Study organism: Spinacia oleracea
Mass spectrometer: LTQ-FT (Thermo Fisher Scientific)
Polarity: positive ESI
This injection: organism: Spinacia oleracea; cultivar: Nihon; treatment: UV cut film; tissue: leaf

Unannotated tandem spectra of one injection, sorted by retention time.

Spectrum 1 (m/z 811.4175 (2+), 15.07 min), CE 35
736.6761: 999, 680.1066: 580, 737.5467: 250, 722.7983: 217
666.1154: 206, 1165.5173: 188, 680.9956: 176, 1164.4333: 151
788.1016: 150, 1222.5361: 144, 1221.4711: 84, 1066.4194: 80
1065.4066: 75, 728.0269: 73, 1166.4658: 69, 793.1961: 61
666.8276: 46

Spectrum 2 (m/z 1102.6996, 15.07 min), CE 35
666.3814: 999, 665.3331: 708, 1084.4396: 358, 1044.4414: 341
648.1258: 334, 486.1219: 176, 485.1838: 139, 608.2133: 122
647.2445: 107, 989.2236: 85, 607.2443: 81, 633.3206: 78
893.4023: 70, 339.2345: 67, 391.1914: 64, 487.1491: 60
505.1960: 46, 892.3580: 44

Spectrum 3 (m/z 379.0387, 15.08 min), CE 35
310.9500: 999, 309.9742: 622

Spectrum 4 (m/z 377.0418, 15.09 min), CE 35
308.9387: 999, 307.9557: 570

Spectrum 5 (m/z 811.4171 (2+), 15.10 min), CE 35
736.6320: 999, 680.0980: 579, 737.4666: 226, 1165.4521: 173
666.4503: 152, 1164.4238: 151, 723.1971: 116, 680.9662: 112
788.1409: 111, 665.7237: 104, 793.6574: 93, 722.3643: 85
1221.4873: 84, 1222.5050: 78, 1065.3457: 57, 1166.3901: 50
308.1628: 44, 792.8796: 42

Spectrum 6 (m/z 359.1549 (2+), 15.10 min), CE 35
336.3004: 999, 536.0943: 247, 165.0800: 147, 492.2519: 66
537.2222: 46

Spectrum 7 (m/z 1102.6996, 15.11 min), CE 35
666.3546: 999, 665.3076: 850, 1084.4214: 314, 648.2924: 288
647.2888: 260, 486.1897: 219, 1044.5386: 161, 1043.8062: 149
485.2466: 129, 607.4031: 111, 892.2979: 102, 971.4606: 102
339.0456: 87, 608.3204: 82, 598.4062: 76, 893.3140: 65
746.2014: 65, 487.2820: 64, 504.3638: 51, 340.2704: 50
620.4092: 41

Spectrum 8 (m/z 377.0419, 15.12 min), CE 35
309.0520: 999, 308.0002: 518

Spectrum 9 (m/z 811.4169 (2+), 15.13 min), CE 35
736.9285: 999, 680.0956: 860, 736.2911: 560, 666.1282: 265
1164.4460: 227, 788.1074: 224, 1165.3971: 221, 680.9440: 166
722.9328: 164, 1222.4681: 137, 793.9023: 116, 1065.3744: 101
1221.5066: 98, 727.6838: 96, 722.2916: 95, 1066.3689: 88
793.0417: 84, 1166.4902: 67, 1223.4385: 62, 666.9698: 58
737.8542: 50, 994.4024: 49, 308.1416: 48, 671.1252: 43

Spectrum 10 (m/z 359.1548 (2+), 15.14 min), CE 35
336.2723: 999, 536.1369: 255, 165.1553: 147, 492.1855: 70
537.1543: 46

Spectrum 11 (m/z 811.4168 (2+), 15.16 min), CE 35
736.5916: 999, 680.0303: 600, 666.1502: 224, 1164.4648: 170
1165.4459: 170, 722.5992: 166, 737.4696: 163, 680.8799: 150
788.5474: 96, 1221.4620: 93, 787.8790: 91, 1222.4299: 86
793.0784: 79, 1065.4594: 67, 723.4344: 64, 1066.4547: 59
1166.3802: 57, 995.3723: 42, 994.3133: 40

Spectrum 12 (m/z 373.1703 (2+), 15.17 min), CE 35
350.2428: 999, 564.1464: 312, 165.0825: 149, 520.2913: 83
166.1764: 73

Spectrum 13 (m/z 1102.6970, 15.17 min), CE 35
666.2470: 999, 665.1937: 689, 648.2572: 346, 1084.5961: 282
1044.2191: 254, 486.2188: 193, 647.2827: 171, 485.1663: 128
1083.9755: 111, 608.1847: 101, 971.4407: 75, 487.1666: 62
339.1848: 61, 514.2583: 60, 633.2573: 57, 504.2483: 53
391.3333: 44, 1074.6293: 42, 892.3505: 42

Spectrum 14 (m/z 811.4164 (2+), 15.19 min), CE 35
736.5604: 999, 680.4557: 432, 679.7006: 336, 666.0759: 230
1164.4481: 183, 722.5441: 167, 737.4433: 163, 1165.4355: 153
788.0980: 152, 1221.4706: 92, 1065.4119: 87, 1222.5029: 87
793.1487: 83, 727.8726: 79, 1066.3942: 60, 1166.4022: 56
794.0168: 45, 723.4575: 44, 994.3415: 44, 666.9280: 42

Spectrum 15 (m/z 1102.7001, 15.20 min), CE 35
666.2056: 999, 665.1956: 870, 1044.3831: 316, 486.2090: 289
1084.5955: 283, 647.3087: 238, 648.3018: 219, 485.1982: 172
607.3569: 113, 893.3945: 111, 608.3036: 100, 339.0764: 96
892.4456: 85, 989.5021: 80, 1043.6339: 67, 504.1480: 64
835.2437: 45, 1074.4996: 45, 340.0682: 44, 536.3296: 44
745.4983: 44, 713.2211: 42, 1083.5339: 42, 487.1561: 40
632.3693: 40

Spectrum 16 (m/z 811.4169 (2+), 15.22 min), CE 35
736.6003: 999, 680.1263: 651, 737.5493: 182, 1164.4453: 178
1165.5027: 168, 722.6761: 158, 788.1899: 132, 666.5121: 131
665.8043: 112, 1065.4149: 102, 1221.4994: 100, 681.0709: 91
1222.4998: 85, 793.1884: 83, 727.6551: 67, 1066.4246: 60
794.0673: 41

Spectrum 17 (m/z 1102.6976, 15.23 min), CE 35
666.2128: 999, 665.2321: 612, 1084.5577: 433, 647.2438: 257
648.2341: 245, 1044.5597: 185, 486.2481: 154, 485.2283: 140
608.2419: 98, 1043.8759: 83, 339.1479: 73, 892.1771: 71
989.2827: 57, 633.3570: 54, 971.2639: 52, 607.1749: 52
893.3677: 52, 505.3204: 42, 340.1014: 42, 504.4195: 41

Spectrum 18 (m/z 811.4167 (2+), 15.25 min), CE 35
737.0568: 999, 680.0864: 978, 736.2455: 722, 722.6772: 284
1164.4662: 275, 1165.5099: 205, 666.5112: 188, 665.8279: 173
788.5142: 159, 1221.5144: 145, 681.0724: 133, 1065.4170: 121
787.7766: 116, 1222.5183: 114, 793.1902: 112, 727.5490: 90
1066.4401: 82, 1166.5380: 70, 994.4262: 67, 794.0050: 62
723.4952: 55, 728.3677: 45, 308.1635: 45

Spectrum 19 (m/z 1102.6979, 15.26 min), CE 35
666.2860: 999, 665.1520: 742, 1084.4863: 381, 1044.4139: 250
647.3490: 217, 486.2362: 180, 648.1473: 173, 485.1664: 163
504.2934: 106, 893.3466: 80, 608.2465: 76, 487.2333: 66
971.4656: 61, 514.0402: 60, 892.4343: 58, 1043.5354: 58
835.2864: 55, 1083.6421: 53, 746.2763: 48, 372.2620: 48
505.3472: 47, 989.5037: 47, 607.1944: 45, 1074.5546: 44
515.1134: 42, 536.1841: 41

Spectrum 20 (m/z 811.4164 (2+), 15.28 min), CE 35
736.5189: 999, 680.0620: 680, 1164.4591: 188, 737.4327: 185
722.6291: 181, 788.1221: 174, 666.4653: 162, 1165.4893: 138
665.7344: 113, 1221.4292: 99, 680.9679: 91, 1065.4049: 89
1222.4548: 86, 793.4987: 82, 727.6308: 61, 994.4436: 59
1066.4263: 54, 788.9084: 41, 723.4257: 41

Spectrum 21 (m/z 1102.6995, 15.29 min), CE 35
666.2812: 999, 665.2333: 640, 1044.3885: 320, 1084.5839: 295
486.2698: 194, 648.1562: 179, 647.2166: 171, 485.3129: 124
893.1963: 98, 607.1537: 97, 339.1899: 88, 608.2549: 72
504.0957: 70, 971.4205: 46, 1043.5831: 45, 633.1021: 44
892.2684: 43, 619.2916: 43, 745.5937: 41, 487.2304: 41

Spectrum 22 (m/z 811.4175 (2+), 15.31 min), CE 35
736.5981: 999, 680.0782: 615, 737.4810: 184, 1164.4547: 173
666.5134: 149, 1165.4733: 142, 722.6132: 136, 788.1191: 119
665.7927: 104, 680.9838: 93, 1221.4282: 92, 793.3821: 81
1222.5157: 77, 1065.3254: 70, 1066.3804: 59, 727.6970: 59
788.8795: 55, 1166.4713: 43

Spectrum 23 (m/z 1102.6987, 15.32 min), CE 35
666.2277: 999, 665.2712: 808, 1084.5178: 525, 1044.3668: 501
648.2850: 288, 486.2130: 280, 647.2405: 163, 608.3203: 128
607.1451: 123, 485.2083: 120, 339.1167: 104, 487.1751: 76
536.1675: 74, 893.2640: 69, 746.3440: 60, 505.3574: 58
537.2706: 58, 971.3695: 56, 892.3370: 52, 891.6464: 47
391.2460: 43, 989.4304: 41, 875.3459: 40

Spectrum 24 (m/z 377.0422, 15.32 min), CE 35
309.0465: 999, 307.9600: 773

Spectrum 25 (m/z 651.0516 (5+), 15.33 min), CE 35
898.8873: 999, 637.1886: 986, 899.8887: 652, 633.5287: 635
639.0036: 560, 629.8196: 537, 788.6956: 346, 279.7945: 340
784.2676: 299, 892.7654: 294, 741.3279: 270, 746.1570: 259
631.5041: 246, 796.6865: 227, 755.7725: 226, 956.4084: 221
781.3076: 218, 752.4383: 212, 773.7916: 212, 626.8784: 209
628.1205: 207, 767.0541: 203, 762.6006: 195, 756.6909: 172
776.9844: 170, 774.9470: 169, 769.3091: 164, 780.0988: 163

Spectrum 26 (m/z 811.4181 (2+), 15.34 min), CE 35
737.0003: 999, 680.0992: 828, 736.3035: 496, 666.1450: 306
1165.5070: 239, 1164.4722: 232, 680.9141: 228, 722.6841: 227
1222.4487: 149, 788.1520: 143, 1065.4418: 129, 1066.4790: 104
793.9496: 86, 728.0283: 85, 1221.4885: 82, 1166.5919: 70
666.9981: 65, 994.3386: 57, 793.2328: 53, 995.3869: 44
737.8660: 40, 723.4190: 40

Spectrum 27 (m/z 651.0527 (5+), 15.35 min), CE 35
637.1668: 999, 898.8375: 720, 633.6476: 610, 899.4634: 523
638.8306: 477, 635.1716: 273, 788.3438: 255, 756.3144: 241
791.7202: 232, 893.1475: 223, 900.0912: 219, 766.8903: 201
625.1972: 199, 630.1280: 185, 279.7867: 181, 784.1989: 180
774.2668: 179, 617.4090: 172, 769.5571: 171, 796.2205: 169
956.3257: 167, 626.3431: 166, 780.7422: 165, 610.3761: 161
631.2578: 160, 621.6125: 157, 752.9921: 156, 777.2270: 139

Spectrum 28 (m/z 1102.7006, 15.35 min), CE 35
666.2447: 999, 665.2426: 632, 1084.4502: 310, 1044.3843: 240
648.3477: 230, 485.3747: 171, 647.2152: 165, 486.3331: 146
893.2388: 84, 607.2812: 72, 608.2910: 60, 971.5741: 58
892.0656: 58, 599.2193: 52, 504.2363: 52, 514.5361: 50
632.5422: 48, 875.4535: 46, 487.3034: 45, 633.3917: 44
339.1569: 43, 860.3397: 42, 835.3033: 41

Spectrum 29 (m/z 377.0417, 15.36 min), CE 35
308.9921: 999, 308.0083: 482

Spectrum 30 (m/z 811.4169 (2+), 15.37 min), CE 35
736.5530: 999, 680.0332: 739, 666.0468: 223, 722.6187: 216
737.3594: 205, 1164.4794: 174, 788.1073: 163, 1165.4705: 155
681.0599: 119, 1065.4387: 103, 1221.4946: 103, 1222.4762: 84
1066.4707: 68, 793.5862: 65, 727.6770: 61, 1166.4819: 59
723.4487: 49, 666.8625: 47, 994.4454: 45

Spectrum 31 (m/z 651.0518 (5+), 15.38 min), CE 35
637.1909: 999, 898.8743: 803, 899.5423: 645, 638.8467: 637
633.4086: 561, 631.3065: 361, 630.2183: 293, 752.4111: 291
784.3206: 283, 893.4834: 272, 634.6420: 265, 628.2418: 264
635.5084: 263, 956.2952: 255, 624.5074: 237, 627.3811: 232
279.7071: 231, 639.6161: 220, 762.9156: 207, 779.9898: 202
632.1285: 199, 773.1746: 194, 788.7996: 192, 738.3986: 191
622.0851: 183, 875.8164: 179, 892.6929: 178, 612.2899: 177

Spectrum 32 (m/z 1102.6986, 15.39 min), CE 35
666.2651: 999, 665.1835: 699, 1084.5083: 436, 1044.4314: 225
648.3029: 223, 647.1964: 171, 485.3555: 127, 608.3845: 107
1043.6902: 104, 486.3184: 103, 607.3207: 99, 487.3988: 81
893.1539: 67, 989.5742: 60, 339.1355: 57, 504.4724: 53
745.0723: 50, 1083.4999: 49, 860.3912: 47, 505.2229: 44
971.5314: 43, 633.1858: 42, 598.5830: 41

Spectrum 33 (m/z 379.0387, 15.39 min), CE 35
311.0257: 999, 309.9954: 500

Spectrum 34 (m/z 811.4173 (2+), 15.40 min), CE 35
736.6291: 999, 680.1165: 735, 666.0871: 218, 1164.4707: 184
722.6136: 159, 1165.4629: 157, 737.5084: 135, 680.9826: 118
1221.4106: 103, 1065.4043: 101, 788.5327: 98, 1222.3889: 98
793.1525: 93, 787.7250: 84, 1166.4093: 58, 1066.4299: 53
727.6506: 48, 794.0256: 47, 723.4291: 45, 666.8831: 41

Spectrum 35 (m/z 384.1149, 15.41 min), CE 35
252.1159: 999

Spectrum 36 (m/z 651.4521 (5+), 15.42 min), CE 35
637.3322: 999, 898.7495: 829, 899.4003: 636, 638.7144: 565
636.5115: 446, 635.2951: 402, 630.2321: 358, 900.0527: 353
627.5388: 327, 633.2763: 310, 279.7153: 304, 956.2741: 292
789.1913: 288, 631.6993: 284, 777.5860: 268, 624.9462: 244
633.9216: 223, 893.1050: 216, 786.9760: 215, 756.7759: 214
884.2444: 209, 758.1678: 207, 629.3726: 201, 780.6469: 201
875.5754: 196, 781.8101: 188, 763.2111: 187, 767.4949: 178

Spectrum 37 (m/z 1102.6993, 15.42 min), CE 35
666.2018: 999, 665.2376: 851, 1084.5321: 416, 1044.3120: 344
648.2418: 292, 485.2865: 228, 486.2026: 223, 647.2134: 193
892.1865: 154, 893.2957: 123, 608.3981: 120, 607.1582: 114
339.2289: 113, 514.3871: 87, 487.2000: 82, 989.4291: 71
874.4529: 61, 372.1651: 46, 535.7975: 45, 632.3228: 44
835.2035: 44, 391.2379: 41, 633.5234: 41

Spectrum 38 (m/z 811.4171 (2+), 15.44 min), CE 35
736.6420: 999, 680.0935: 643, 666.0870: 216, 737.4822: 191
1165.5002: 186, 722.6904: 178, 1164.4421: 147, 788.5828: 131
680.9890: 110, 1222.6144: 99, 727.8734: 87, 1066.3994: 72
1065.3828: 70, 1221.6367: 69, 666.9353: 68, 793.3002: 66
794.0456: 63, 1166.4218: 52, 787.9803: 44

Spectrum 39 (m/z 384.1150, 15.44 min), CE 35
252.1379: 999

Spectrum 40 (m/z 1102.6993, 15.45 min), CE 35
666.2366: 999, 665.2632: 718, 1084.5686: 361, 1044.3329: 252
486.2856: 225, 648.2262: 210, 485.2567: 170, 647.2325: 150
607.1818: 113, 339.1535: 105, 487.2407: 102, 989.5912: 74
515.1411: 63, 504.1184: 63, 391.2731: 63, 608.3165: 61
746.1620: 49, 834.4080: 49, 892.3345: 49, 599.1893: 48
340.1598: 47, 971.4545: 47, 505.3740: 46, 1043.4423: 45
893.3903: 45, 632.2300: 42

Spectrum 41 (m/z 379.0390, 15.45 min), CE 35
310.9310: 999, 309.9547: 944

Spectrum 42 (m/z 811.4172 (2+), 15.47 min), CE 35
736.9667: 999, 680.4683: 716, 736.2896: 585, 679.7880: 415
666.1198: 270, 1164.4860: 237, 722.6306: 212, 1165.5345: 196
788.1714: 183, 1222.4994: 133, 1221.4954: 115, 1065.3900: 101
727.9739: 97, 1066.4109: 96, 793.9405: 79, 666.9588: 78
723.4308: 75, 793.1864: 63, 1166.4734: 53, 994.3602: 52
995.3894: 45

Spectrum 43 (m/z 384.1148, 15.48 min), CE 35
252.1113: 999

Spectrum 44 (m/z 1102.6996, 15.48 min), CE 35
666.3445: 999, 665.1860: 709, 1044.3232: 351, 1084.5044: 333
648.2481: 295, 486.1143: 261, 647.2340: 228, 485.2091: 209
607.3398: 105, 608.2169: 93, 892.0625: 92, 893.0604: 81
989.5510: 54, 971.4921: 52, 487.2277: 49, 514.2181: 48
633.3269: 47, 746.3814: 47, 339.2094: 44, 391.4742: 43
860.3658: 41

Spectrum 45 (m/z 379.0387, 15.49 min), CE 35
309.9599: 999, 310.9620: 441

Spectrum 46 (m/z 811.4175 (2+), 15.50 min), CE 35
736.5508: 999, 680.0413: 674, 666.0467: 243, 1164.4728: 220
737.3955: 208, 722.5936: 169, 1165.4578: 167, 680.9139: 146
1221.5613: 119, 788.5906: 98, 787.8099: 95, 1065.4489: 86
727.6209: 83, 1066.4232: 76, 1222.5204: 65, 793.5206: 61
1166.4474: 46, 994.3027: 45

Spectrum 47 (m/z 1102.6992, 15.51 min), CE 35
666.2437: 999, 665.2195: 582, 1084.4164: 363, 1044.2917: 243
648.3154: 238, 486.2505: 227, 647.2402: 167, 485.3740: 123
607.1512: 112, 892.3383: 91, 339.2449: 87, 608.1775: 85
893.4402: 76, 505.4195: 57, 746.2982: 46, 504.1594: 44
633.3217: 44, 835.0377: 43

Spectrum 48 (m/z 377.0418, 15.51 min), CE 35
309.0546: 999, 307.9601: 800

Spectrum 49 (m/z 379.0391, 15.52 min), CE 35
309.9778: 999, 310.9642: 976

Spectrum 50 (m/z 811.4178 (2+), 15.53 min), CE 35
736.5609: 999, 680.0441: 728, 737.3826: 219, 666.0490: 209
1164.4434: 200, 722.6087: 186, 1165.4801: 168, 788.0574: 160
680.9633: 115, 1221.4893: 95, 1065.3914: 86, 1222.5078: 86
1066.3857: 70, 727.6384: 59, 793.0847: 58, 723.4410: 54
994.4318: 53, 666.8395: 49, 788.9857: 46, 1166.4150: 45
995.3762: 41, 793.8801: 40

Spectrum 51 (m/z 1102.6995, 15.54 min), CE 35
666.2055: 999, 665.2094: 690, 1084.4905: 431, 647.2225: 255
1044.2758: 248, 485.2220: 194, 486.2411: 172, 648.3711: 162
892.3450: 119, 339.1078: 116, 487.2593: 85, 893.3267: 80
607.2461: 75, 989.1161: 59, 971.3406: 57, 632.7195: 54
608.3370: 45, 391.0721: 42, 504.4184: 40
